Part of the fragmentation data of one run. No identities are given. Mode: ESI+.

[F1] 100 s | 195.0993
>60% at m/z 105.062,133.099,149.062,171.035,178.115,179.153,181.038,191.021.
25-60% at m/z 192.986.
5-25% at m/z 121.027.

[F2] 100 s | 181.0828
>60% at m/z 181.082.
5-25% at m/z 93.065,155.067.
<5% at m/z 81.057,136.086,159.970,165.056.

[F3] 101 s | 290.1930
>60% at m/z 290.194.
5-25% at m/z 102.076,114.055,116.103,132.100,144.072,225.070,247.998,271.198,272.152.

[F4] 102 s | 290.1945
>60% at m/z 290.195.
25-60% at m/z 132.097,288.171.
5-25% at m/z 95.047,105.033,123.043,181.079,200.166,217.096,254.142.

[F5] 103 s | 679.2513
>60% at m/z 337.103,365.135.
5-25% at m/z 337.059,338.104,366.130.
<5% at m/z 311.260,336.104,337.022,366.062,367.135.

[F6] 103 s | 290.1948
>60% at m/z 290.195.
5-25% at m/z 130.027,139.045,149.053,172.136,203.002,239.117,256.110,272.158,288.179.

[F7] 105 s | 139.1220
>60% at m/z 139.121.
5-25% at m/z 97.051,99.077,121.018.

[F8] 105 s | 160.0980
>60% at m/z 130.029,141.084.
25-60% at m/z 95.089,100.076,114.068,143.093,147.113.

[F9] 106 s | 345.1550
>60% at m/z 163.075,345.150.
5-25% at m/z 110.070,131.051,156.002,156.082,164.076,165.084,181.082,183.080.

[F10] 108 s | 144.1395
>60% at m/z 144.136.
25-60% at m/z 126.130.
5-25% at m/z 86.103,89.061,95.089,97.102,98.055,107.087,117.052,126.038.

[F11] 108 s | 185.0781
>60% at m/z 185.078.
25-60% at m/z 166.042.
5-25% at m/z 85.063,97.065,121.101,128.139,166.103,167.099,168.081,169.075.

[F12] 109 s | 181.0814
>60% at m/z 181.079.
5-25% at m/z 95.060,105.030,120.084,135.077,155.970,157.971,165.058,165.087,178.056.

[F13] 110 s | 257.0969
>60% at m/z 257.100.
25-60% at m/z 255.177.
5-25% at m/z 157.103,165.111,175.074,205.019,205.113,223.116,239.145,247.052.

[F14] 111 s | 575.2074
>60% at m/z 337.103,365.133.
25-60% at m/z 261.107,366.144.
5-25% at m/z 221.228,233.046,234.076,262.115,338.116,402.951.

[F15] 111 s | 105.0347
>60% at m/z 105.034.
5-25% at m/z 104.080,104.100,105.062.

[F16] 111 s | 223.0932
>60% at m/z 223.093.
5-25% at m/z 165.017.
<5% at m/z 164.075,186.037,187.064,192.098,204.031,205.037,205.144,206.118.

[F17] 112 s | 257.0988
>60% at m/z 257.099.
25-60% at m/z 163.079.
5-25% at m/z 86.024,86.099,163.059,167.069,223.085,237.062,239.100,240.158.

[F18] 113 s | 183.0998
>60% at m/z 183.097.
5-25% at m/z 105.071,109.064,124.086,125.064,133.033,137.062,165.028,165.052,165.091.

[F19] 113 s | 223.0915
>60% at m/z 223.089.
5-25% at m/z 164.067,205.039,205.069.
<5% at m/z 138.013,163.109,193.050.

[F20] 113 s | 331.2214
>60% at m/z 149.061,331.224.
5-25% at m/z 105.034,150.062,199.092,268.187,314.194.
<5% at m/z 105.013,269.182,316.131.

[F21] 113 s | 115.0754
>60% at m/z 115.075.
<5% at m/z 96.417.

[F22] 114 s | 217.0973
>60% at m/z 183.097.
25-60% at m/z 144.084,170.157,172.103,201.119.
5-25% at m/z 147.029,153.086,165.094,176.069,198.090.

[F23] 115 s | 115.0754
>60% at m/z 106.105.

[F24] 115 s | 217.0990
>60% at m/z 158.154,183.103.
25-60% at m/z 99.045,144.077,155.109,165.086,171.089,200.171.
5-25% at m/z 153.108,201.107.

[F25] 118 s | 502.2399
>60% at m/z 188.127.
5-25% at m/z 130.117,142.122,160.132,188.080,189.135,190.145,277.062,365.127,499.286.

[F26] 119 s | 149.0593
>60% at m/z 105.032,149.058.
5-25% at m/z 105.071.
<5% at m/z 91.059.

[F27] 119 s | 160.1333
>60% at m/z 160.130.
25-60% at m/z 100.110.
5-25% at m/z 97.100,101.122,125.095.

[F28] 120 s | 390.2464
>60% at m/z 190.142.
5-25% at m/z 172.133,191.145.
<5% at m/z 130.119,173.134,188.127.

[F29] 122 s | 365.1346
>60% at m/z 365.130.
25-60% at m/z 190.140.
5-25% at m/z 191.137.
<5% at m/z 129.104,164.110,165.023,165.089,223.091,243.053,348.133.

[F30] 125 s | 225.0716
>60% at m/z 225.070.
5-25% at m/z 137.098,178.130,196.138.
<5% at m/z 97.064,125.072,181.045,182.044,209.157,219.040.

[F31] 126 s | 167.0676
>60% at m/z 167.068.
5-25% at m/z 82.032,107.046,125.062,139.078,143.982,149.117,151.074.

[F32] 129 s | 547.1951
>60% at m/z 337.101.
5-25% at m/z 202.144,204.156,205.166,232.160,233.076,337.009,338.114,365.129.
<5% at m/z 204.115.

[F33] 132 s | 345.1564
>60% at m/z 345.155.
25-60% at m/z 163.074,185.080.
5-25% at m/z 105.032,110.074,133.067,156.074,164.081,214.104,244.154.

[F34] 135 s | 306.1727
>60% at m/z 306.173.
5-25% at m/z 105.038,116.071,196.124,196.135,214.139,224.169,242.174,286.154,304.117.

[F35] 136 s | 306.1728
>60% at m/z 105.036,242.184,246.172.
25-60% at m/z 196.131,214.144,227.082,228.139,245.092,248.167,287.097.

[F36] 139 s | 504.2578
>60% at m/z 190.142.
5-25% at m/z 128.108,191.146,206.136,262.163.
<5% at m/z 190.050,274.165,276.177,337.098,484.241.

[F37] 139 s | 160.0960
>60% at m/z 160.100.
5-25% at m/z 91.016,97.066,98.101,100.107,114.080,114.097,123.070,127.039,141.091.

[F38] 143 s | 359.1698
>60% at m/z 359.168.
25-60% at m/z 170.090.
5-25% at m/z 124.087,163.076,171.095,229.120,238.076,357.193.
<5% at m/z 100.077,172.167.

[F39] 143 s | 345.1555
>60% at m/z 163.074,345.154.
25-60% at m/z 110.071,156.079.
5-25% at m/z 105.034,157.080,164.074,282.210,327.197,343.181.

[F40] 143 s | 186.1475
>60% at m/z 159.101,169.084,186.151.
25-60% at m/z 123.083,141.093,144.123,144.142,151.075,159.082.
5-25% at m/z 77.043.

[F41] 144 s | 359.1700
>60% at m/z 359.169.
25-60% at m/z 163.075,170.093.
5-25% at m/z 110.070,124.086,171.096,192.074,196.071,238.081,357.183.

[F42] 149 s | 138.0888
>60% at m/z 109.104,111.078,138.091.
25-60% at m/z 132.999,134.067.

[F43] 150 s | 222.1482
>60% at m/z 222.145.
25-60% at m/z 204.135.
5-25% at m/z 116.099,137.057,182.083,193.163,205.088,205.112,205.132,218.073.

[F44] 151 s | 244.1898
>60% at m/z 244.188.
5-25% at m/z 225.110,227.082.
<5% at m/z 95.075,170.122,180.139,226.076,226.144,226.173,227.128.

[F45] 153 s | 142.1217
>60% at m/z 142.121.
25-60% at m/z 125.095.
5-25% at m/z 95.083,97.055,97.104,98.100,99.051,99.069,100.116,124.108.

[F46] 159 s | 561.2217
>60% at m/z 387.131.
5-25% at m/z 213.042,231.053,249.062,388.132,405.142.
<5% at m/z 195.032,299.107,389.132.

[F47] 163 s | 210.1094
>60% at m/z 149.056,210.108.
25-60% at m/z 105.033.
5-25% at m/z 91.057,111.095,149.017,153.077,183.095,191.103,193.121.

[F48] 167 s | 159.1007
>60% at m/z 95.087,159.099.
25-60% at m/z 141.089.
5-25% at m/z 123.078.
<5% at m/z 141.145.

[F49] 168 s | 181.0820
>60% at m/z 181.081.
<5% at m/z 81.072,105.070,107.085,110.062,123.021,134.992,135.103,137.057,173.982.

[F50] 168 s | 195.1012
>60% at m/z 149.097,177.088.
25-60% at m/z 131.082,159.079,167.105.
5-25% at m/z 95.045,108.092,121.098,135.085,193.087.

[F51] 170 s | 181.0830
>60% at m/z 181.081.
5-25% at m/z 163.122.
<5% at m/z 85.064,109.085,119.086,123.078,141.059,155.111,163.075,165.086.

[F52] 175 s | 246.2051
>60% at m/z 246.203.
5-25% at m/z 168.171,186.182,228.190.
<5% at m/z 112.113,169.179,187.187,209.122,211.083,227.134.

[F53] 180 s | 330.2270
>60% at m/z 330.227.
25-60% at m/z 172.132,328.243.
5-25% at m/z 149.060,154.120,158.117,173.134,252.188,270.202,272.223.

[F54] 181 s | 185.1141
>60% at m/z 185.112.
5-25% at m/z 125.097,139.107,167.096,168.172.
<5% at m/z 81.069,95.082,100.100,156.136,169.087.

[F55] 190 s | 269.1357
>60% at m/z 269.133.
5-25% at m/z 267.121,267.206.
<5% at m/z 169.122,193.132,209.115,227.071,250.110,251.129,252.135.

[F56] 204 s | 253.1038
>60% at m/z 236.166,253.103.
5-25% at m/z 84.096,100.065,111.049,137.094,182.084,218.161,236.117,237.165.

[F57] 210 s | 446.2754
>60% at m/z 428.263.
25-60% at m/z 429.268,446.278.
5-25% at m/z 203.126,225.110,243.121,368.245,410.254,444.263,444.292.

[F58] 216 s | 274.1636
>60% at m/z 274.167.
5-25% at m/z 107.084,118.083,130.119,206.119,228.197,239.162,251.085,255.110,256.163.

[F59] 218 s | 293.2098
>60% at m/z 293.210.
5-25% at m/z 95.052,105.072,111.079,165.130,195.138,275.148,275.193,276.202,291.192.

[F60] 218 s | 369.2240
>60% at m/z 367.209,369.222.
25-60% at m/z 367.261.
5-25% at m/z 172.135,189.100,200.160,210.152,336.222,354.218,367.137.

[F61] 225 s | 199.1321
>60% at m/z 85.027,181.116.
25-60% at m/z 86.031,97.062,121.104,139.119,153.125,182.105,182.145,197.072.

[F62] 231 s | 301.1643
>60% at m/z 283.152.
5-25% at m/z 130.124,172.131,179.108,189.094,207.089,225.110,243.121,282.206,284.159.

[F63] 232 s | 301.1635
>60% at m/z 283.149.
25-60% at m/z 130.124,156.136,179.104,186.152,282.224,284.164.
5-25% at m/z 126.081,182.153,225.112.

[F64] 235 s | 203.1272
>60% at m/z 203.126.
25-60% at m/z 166.119,184.133.
5-25% at m/z 84.081,93.072,97.104,125.100,151.076,156.115,184.152.

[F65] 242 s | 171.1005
>60% at m/z 171.099.
5-25% at m/z 93.070,99.044,101.022,107.085,111.043,125.096,135.079.
<5% at m/z 85.064,153.090.

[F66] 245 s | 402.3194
>60% at m/z 402.318.
25-60% at m/z 116.106,288.213.
5-25% at m/z 216.194,384.305,400.291.
<5% at m/z 198.185,258.203,270.206,293.211.

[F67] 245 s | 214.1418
>60% at m/z 214.141.
25-60% at m/z 196.132.
5-25% at m/z 95.086,107.085,109.100,153.097,171.104,189.107,195.126,197.116.

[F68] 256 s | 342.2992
>60% at m/z 342.298.
25-60% at m/z 156.172,163.077,170.192.
5-25% at m/z 154.116,189.113,226.145,242.214,324.203,325.201.

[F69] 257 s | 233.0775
>60% at m/z 233.077.
5-25% at m/z 217.140.
<5% at m/z 97.100,105.071,131.878,133.094,172.171,190.128,203.028,223.039.

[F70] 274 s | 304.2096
>60% at m/z 118.048,304.213.
5-25% at m/z 100.039,102.057,109.096,130.054,139.056,141.089,148.059,284.224.

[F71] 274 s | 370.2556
>60% at m/z 370.255.
5-25% at m/z 182.116,334.240,352.214,354.214,368.192,368.217,368.244,368.320.
<5% at m/z 353.272.

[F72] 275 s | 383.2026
>60% at m/z 383.206.
25-60% at m/z 381.200.
5-25% at m/z 151.115,195.104,293.207,296.219,347.214,349.232,365.228,381.307.

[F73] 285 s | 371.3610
>60% at m/z 186.182.
25-60% at m/z 189.109,200.121,351.215,353.234,353.266,355.202,369.163,369.216,369.263.

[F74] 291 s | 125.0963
>60% at m/z 125.098.
5-25% at m/z 97.098,107.085.

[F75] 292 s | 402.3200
>60% at m/z 173.120,177.129,210.184,400.307,400.340.
25-60% at m/z 191.100,211.127,242.252,400.225,400.283.

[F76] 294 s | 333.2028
>60% at m/z 333.200.
5-25% at m/z 149.060,279.227.
<5% at m/z 95.084,173.124,279.194,297.240,299.189,317.210,331.200.

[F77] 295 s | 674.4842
>60% at m/z 346.256,674.485.
25-60% at m/z 293.209,347.183,367.205.
5-25% at m/z 156.113,228.133,318.227,349.196,672.445.

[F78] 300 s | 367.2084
>60% at m/z 365.137.
25-60% at m/z 195.098,365.191,367.209.
5-25% at m/z 223.096,275.198,347.219,349.198,365.259,365.315.

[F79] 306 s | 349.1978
>60% at m/z 275.122,349.196.
25-60% at m/z 275.201.
5-25% at m/z 229.145,247.123,276.125,331.188,333.247,347.180,347.224.

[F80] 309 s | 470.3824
>60% at m/z 470.381.
5-25% at m/z 170.117,186.144,188.125,229.145,277.217,283.149,295.220,468.279,468.330.

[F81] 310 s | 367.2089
>60% at m/z 367.206.
25-60% at m/z 195.097,211.092,223.092,365.133,365.193.
5-25% at m/z 249.102,275.200,351.256,365.232.

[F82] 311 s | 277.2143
>60% at m/z 277.213.
5-25% at m/z 91.050,93.067,133.101,149.134,163.145,175.149,207.138,241.191,259.206.

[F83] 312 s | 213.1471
>60% at m/z 195.138.
25-60% at m/z 109.060,167.109,197.102,197.132.
5-25% at m/z 81.065,96.089,135.103,194.116,195.089.

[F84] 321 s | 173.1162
>60% at m/z 173.115.
25-60% at m/z 109.100,155.102.
5-25% at m/z 83.048,95.088,99.071,107.055,119.084,156.089,157.101.

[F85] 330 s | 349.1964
>60% at m/z 349.194.
5-25% at m/z 207.097,221.116,263.123,303.230,333.191,333.212,334.199,347.302.
<5% at m/z 270.190.

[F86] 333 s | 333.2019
>60% at m/z 149.059,333.201.
5-25% at m/z 150.062,331.189.
<5% at m/z 97.101,105.029,201.122,315.210,316.188,317.216.

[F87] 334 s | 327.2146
>60% at m/z 99.083,291.198,293.212,311.208.
25-60% at m/z 107.085,179.104,189.108,205.087,325.197,327.212.

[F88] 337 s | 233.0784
>60% at m/z 233.077.
5-25% at m/z 91.054,161.132,179.113,217.199.
<5% at m/z 83.090,87.026,95.073,151.115,187.144.

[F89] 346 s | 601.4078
>60% at m/z 333.201.
5-25% at m/z 291.190,293.204,331.187,334.204,335.211,337.101.
<5% at m/z 292.194,295.200,598.444.

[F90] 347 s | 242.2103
>60% at m/z 142.120.
25-60% at m/z 97.100,109.100,123.120,125.094,187.121,187.133.
5-25% at m/z 105.068,125.067,137.058.

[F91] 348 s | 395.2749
>60% at m/z 395.277.
5-25% at m/z 279.234,393.253.
<5% at m/z 147.078,293.179,295.231,351.238,375.252,376.232,378.265.

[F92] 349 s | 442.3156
>60% at m/z 342.227.
5-25% at m/z 116.108,184.132,226.143,308.219,324.216,325.215,343.231,344.244,442.312.

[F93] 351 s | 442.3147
>60% at m/z 342.225.
5-25% at m/z 184.133,191.101,226.138,282.208,308.217,324.211,343.232,344.236,442.320.

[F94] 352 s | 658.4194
>60% at m/z 198.112,658.413.
25-60% at m/z 189.112,277.211,293.206,295.229,363.213,391.243.
5-25% at m/z 173.119,211.131.

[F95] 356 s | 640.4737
>60% at m/z 333.200,640.471.
25-60% at m/z 277.215,293.208,295.227,346.258,428.333,468.368.
5-25% at m/z 296.234,540.391.

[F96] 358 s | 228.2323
>60% at m/z 228.230.
5-25% at m/z 109.098,145.100,155.104,158.152,173.121,191.107.
<5% at m/z 159.114,174.118,191.132.

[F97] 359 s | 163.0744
>60% at m/z 163.072.
25-60% at m/z 105.034.
5-25% at m/z 130.121,135.113.
<5% at m/z 106.105,132.920,133.097.

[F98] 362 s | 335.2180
>60% at m/z 335.219.
25-60% at m/z 277.213.
5-25% at m/z 151.094,175.110,205.084,235.125,247.133,294.245,317.206,333.198.

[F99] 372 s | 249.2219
>60% at m/z 249.222.
5-25% at m/z 95.046,95.090,96.090,99.082,133.101,153.125,202.114,204.139,231.133.

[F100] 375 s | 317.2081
>60% at m/z 317.206.
25-60% at m/z 149.057.
5-25% at m/z 150.064,159.104,187.133,279.212,280.240.
<5% at m/z 137.047,169.115,301.171.

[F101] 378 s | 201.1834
>60% at m/z 201.182.
25-60% at m/z 89.061.
5-25% at m/z 91.056,103.062,103.079,117.090,163.158,164.152,173.130,182.122.

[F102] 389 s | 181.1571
>60% at m/z 181.155.
25-60% at m/z 163.141.
5-25% at m/z 95.063,97.066,97.102,111.113,123.045,125.099,135.109,137.127.

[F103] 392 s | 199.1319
>60% at m/z 199.134.
25-60% at m/z 87.042,95.087,181.156.
5-25% at m/z 77.045,87.080,92.058,97.068,111.082,143.116.

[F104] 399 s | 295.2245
>60% at m/z 277.212.
25-60% at m/z 233.223,279.226,295.223.
5-25% at m/z 135.115,179.141,189.113,261.219,278.222,293.197.

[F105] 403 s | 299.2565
>60% at m/z 263.235,299.254.
25-60% at m/z 245.225,281.249.
5-25% at m/z 97.102,109.101,111.115,165.129,183.138,264.242.

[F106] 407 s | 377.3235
>60% at m/z 195.125,377.321.
5-25% at m/z 133.085,151.096,177.111,196.118,271.261.
<5% at m/z 93.067,361.296,375.319.

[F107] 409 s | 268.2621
>60% at m/z 268.259.
5-25% at m/z 167.152,251.201.
<5% at m/z 137.132,163.140,175.107,182.117,247.854,248.218,250.215.

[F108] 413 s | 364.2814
>60% at m/z 248.198,364.276.
5-25% at m/z 151.100,245.155,249.211,266.213,267.219,271.131,287.160,346.256.

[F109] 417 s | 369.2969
>60% at m/z 95.085,165.126,259.200,265.250,277.220,293.200,295.226,309.274,367.145,367.249.

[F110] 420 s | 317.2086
>60% at m/z 317.207.
25-60% at m/z 149.063.
5-25% at m/z 97.106,100.110,105.033,150.068,155.096,175.144,189.127,263.226.

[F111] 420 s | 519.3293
>60% at m/z 239.088.
5-25% at m/z 185.125,205.105,240.091,241.093,261.217,293.217,516.358,517.313,519.327.

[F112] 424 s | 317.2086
>60% at m/z 149.059,317.206.
5-25% at m/z 91.043,95.083,107.090,145.106,150.070,205.109,283.210,299.207.

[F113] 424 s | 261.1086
>60% at m/z 261.105.
5-25% at m/z 93.070,95.083,109.091,159.120,242.185,243.217,244.210,259.153,259.182.

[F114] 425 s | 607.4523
>60% at m/z 277.214,295.223.
25-60% at m/z 293.209.
5-25% at m/z 179.143,189.111,278.215,296.230,589.448,605.443,607.457.

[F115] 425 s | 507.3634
>60% at m/z 277.213.
25-60% at m/z 195.133,295.219,471.339,489.349.
5-25% at m/z 189.113,213.143,229.140,490.356,505.305.

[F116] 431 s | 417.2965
>60% at m/z 417.295.
5-25% at m/z 94.063,130.093,153.062,165.060,217.153,245.147,258.172,384.326,399.326.

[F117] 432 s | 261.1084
>60% at m/z 261.106.
5-25% at m/z 91.055,157.110,179.185,194.155,197.121,243.144,245.197,245.230,259.220.

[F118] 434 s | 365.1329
>60% at m/z 365.130.
25-60% at m/z 293.210.
5-25% at m/z 95.086,99.078,189.110,275.195,349.275,363.256.
<5% at m/z 195.126,275.166.

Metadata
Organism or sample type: Homo sapiens
MS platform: maXis
Method: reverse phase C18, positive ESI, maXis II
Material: skin swab
Extract: 80% methanol
Clinical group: deceased
Treatment: decomposition of donor body outdoors
Project: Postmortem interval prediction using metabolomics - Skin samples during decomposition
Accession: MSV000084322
